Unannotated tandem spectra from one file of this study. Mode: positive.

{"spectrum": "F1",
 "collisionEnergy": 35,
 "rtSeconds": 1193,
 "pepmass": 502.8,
 "m_z": [307.1,355.0,373.0,375.1,393.0,427.8,428.9,438.7,484.3,485.2],
 "I": [39,44,100,50,36,19,54,28,27,29]}

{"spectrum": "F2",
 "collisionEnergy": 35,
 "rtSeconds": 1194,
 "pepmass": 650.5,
 "m_z": [363.2,500.7,522.2,560.2,589.6,606.4,607.4,632.3,633.3,634.3],
 "I": [28,12,12,11,13,61,25,47,100,50]}

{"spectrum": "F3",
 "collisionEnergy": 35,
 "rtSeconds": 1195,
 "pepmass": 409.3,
 "m_z": [207.8,294.2,335.2,345.0,346.1,351.3,351.9,352.9,391.2,392.2],
 "I": [11,74,11,13,26,11,100,13,15,22]}

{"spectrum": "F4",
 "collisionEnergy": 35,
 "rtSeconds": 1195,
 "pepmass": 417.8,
 "m_z": [175.0,176.0,231.8,255.3,289.0,342.8,353.9,399.3,400.3,408.3],
 "I": [100,52,19,28,25,48,43,43,53,17]}

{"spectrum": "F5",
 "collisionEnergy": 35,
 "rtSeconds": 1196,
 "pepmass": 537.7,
 "m_z": [282.0,298.8,299.9,351.8,369.8,408.8,409.9,475.0,519.4,520.1],
 "I": [16,23,16,87,15,100,32,14,52,58]}

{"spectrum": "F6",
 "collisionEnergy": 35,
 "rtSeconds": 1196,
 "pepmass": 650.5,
 "m_z": [363.3,522.0,560.1,605.8,606.5,607.5,632.5,633.4,634.3,641.8],
 "I": [33,15,12,24,57,16,65,100,64,10]}

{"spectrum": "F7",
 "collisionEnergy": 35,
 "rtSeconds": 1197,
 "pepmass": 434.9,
 "m_z": [307.0],
 "I": [100]}

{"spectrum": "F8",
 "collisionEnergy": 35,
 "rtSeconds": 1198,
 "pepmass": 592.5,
 "m_z": [321.2,390.2,408.3,428.2,464.0,465.1,550.5,574.5,583.2,584.0],
 "I": [16,13,41,15,19,32,14,79,100,33]}

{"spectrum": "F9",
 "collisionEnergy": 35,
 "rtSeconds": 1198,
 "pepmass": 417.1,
 "m_z": [157.9,175.0,204.9,237.1,242.2,250.1,254.2,363.4,398.2,399.3],
 "I": [5,100,5,5,6,7,27,11,11,24]}

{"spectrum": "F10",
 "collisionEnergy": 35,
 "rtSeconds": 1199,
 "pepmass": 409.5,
 "m_z": [280.9,294.3,295.1,334.9,344.9,345.9,347.0,351.8,392.3,400.1],
 "I": [17,37,17,20,31,47,17,100,32,24]}

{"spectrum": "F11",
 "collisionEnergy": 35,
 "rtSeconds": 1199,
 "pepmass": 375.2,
 "m_z": [223.9,241.9,249.0,269.9,283.0,300.9,307.0,311.0,328.7,346.8],
 "I": [23,14,13,18,9,9,100,76,12,9]}

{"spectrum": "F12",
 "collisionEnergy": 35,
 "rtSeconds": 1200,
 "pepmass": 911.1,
 "m_z": [746.7,760.7,778.7,782.9,836.7,838.6,847.9,892.7,893.4,894.5],
 "I": [19,28,17,100,17,15,20,28,26,16]}

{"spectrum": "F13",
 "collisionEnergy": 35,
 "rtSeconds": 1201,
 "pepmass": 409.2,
 "m_z": [277.8,280.9,294.2,335.1,345.4,346.1,351.8,391.2,392.2,399.8],
 "I": [10,11,73,10,27,16,100,17,21,16]}

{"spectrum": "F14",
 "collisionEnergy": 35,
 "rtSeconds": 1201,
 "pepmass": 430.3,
 "m_z": [244.9,302.0,307.0,342.2,356.0,359.2,359.9,364.8,365.9,411.7],
 "I": [93,74,69,65,100,64,91,57,59,79]}

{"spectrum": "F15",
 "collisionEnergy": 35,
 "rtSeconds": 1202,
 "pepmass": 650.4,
 "m_z": [363.3,516.0,522.0,575.9,606.4,607.4,631.6,632.4,633.4,634.2],
 "I": [52,7,16,9,100,7,8,58,88,23]}

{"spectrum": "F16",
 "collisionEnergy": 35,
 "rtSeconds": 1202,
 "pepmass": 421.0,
 "m_z": [307.0,329.0,331.0,345.0,347.1,376.6,402.2,403.1,411.6,420.9],
 "I": [64,32,50,48,35,47,44,39,100,37]}

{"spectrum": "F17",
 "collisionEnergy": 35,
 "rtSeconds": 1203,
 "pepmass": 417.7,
 "m_z": [175.1,176.0,231.8,255.3,289.0,342.9,344.9,353.9,399.1,400.3],
 "I": [100,43,48,27,27,58,31,85,39,54]}

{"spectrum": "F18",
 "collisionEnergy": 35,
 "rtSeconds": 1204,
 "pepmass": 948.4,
 "m_z": [526.2,797.8,819.8,820.6,841.4,857.6,873.7,888.3,929.9,930.8],
 "I": [22,40,100,60,22,28,61,23,54,22]}

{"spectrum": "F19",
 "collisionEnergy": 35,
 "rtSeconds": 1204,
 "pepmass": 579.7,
 "m_z": [429.0,429.8,451.1,452.2,486.9,504.7,516.0,561.2,562.3,570.3],
 "I": [100,31,99,29,33,92,34,76,66,72]}

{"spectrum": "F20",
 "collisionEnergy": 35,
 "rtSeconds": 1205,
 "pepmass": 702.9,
 "m_z": [307.1,434.9,553.2,558.5,575.0,628.6,638.3,684.1,685.1,693.6],
 "I": [45,67,24,15,100,25,17,21,33,41]}

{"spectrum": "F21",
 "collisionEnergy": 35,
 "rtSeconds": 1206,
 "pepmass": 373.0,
 "m_z": [242.8,260.6,316.9,355.0,372.9],
 "I": [100,33,5,4,27]}

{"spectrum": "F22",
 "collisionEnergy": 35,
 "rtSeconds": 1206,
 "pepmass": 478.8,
 "m_z": [307.1,329.0,344.9,351.1,373.1,387.0,404.1,405.0,460.2,461.0],
 "I": [29,32,100,36,41,68,27,45,24,45]}

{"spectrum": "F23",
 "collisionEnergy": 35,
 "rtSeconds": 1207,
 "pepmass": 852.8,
 "m_z": [291.1,307.0,434.9,457.1,584.8,703.0,724.4,725.0,778.8,834.4],
 "I": [12,9,12,38,100,42,30,60,20,9]}

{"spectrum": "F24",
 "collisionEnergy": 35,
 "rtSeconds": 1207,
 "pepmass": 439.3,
 "m_z": [243.0,253.9,288.9,306.8,311.0,328.6,345.0,346.9,364.8,421.4],
 "I": [10,8,50,21,77,21,10,100,16,13]}

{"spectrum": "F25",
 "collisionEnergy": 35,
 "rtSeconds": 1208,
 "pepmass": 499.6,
 "m_z": [314.9,370.9,372.0,388.7,424.9,435.1,436.0,481.2,490.2,491.1],
 "I": [8,14,6,8,12,5,8,9,100,26]}

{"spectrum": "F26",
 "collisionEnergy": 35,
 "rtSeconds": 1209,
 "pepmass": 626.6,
 "m_z": [498.0,499.0,553.4,554.0,562.3,563.1,608.4,609.2,617.4,618.1],
 "I": [33,100,74,78,53,45,42,71,62,40]}

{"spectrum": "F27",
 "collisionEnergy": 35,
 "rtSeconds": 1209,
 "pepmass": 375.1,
 "m_z": [223.8,239.9,241.9,249.1,270.0,307.0,310.9,328.7,331.0,346.8],
 "I": [31,13,11,17,17,100,82,15,9,13]}

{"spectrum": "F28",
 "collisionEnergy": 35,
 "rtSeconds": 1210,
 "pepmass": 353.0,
 "m_z": [201.8,224.8,226.0,227.0,242.8,243.9,244.9,289.0,296.8,335.0],
 "I": [15,98,20,49,30,20,21,55,100,21]}

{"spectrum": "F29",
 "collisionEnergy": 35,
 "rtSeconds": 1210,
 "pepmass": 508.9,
 "m_z": [345.1,381.1,434.9],
 "I": [7,6,100]}

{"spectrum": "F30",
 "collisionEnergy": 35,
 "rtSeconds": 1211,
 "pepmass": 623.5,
 "m_z": [263.1,326.2,332.2,344.3,350.2,403.3,431.3,495.1,605.5,606.5],
 "I": [10,7,11,23,9,9,16,11,51,100]}
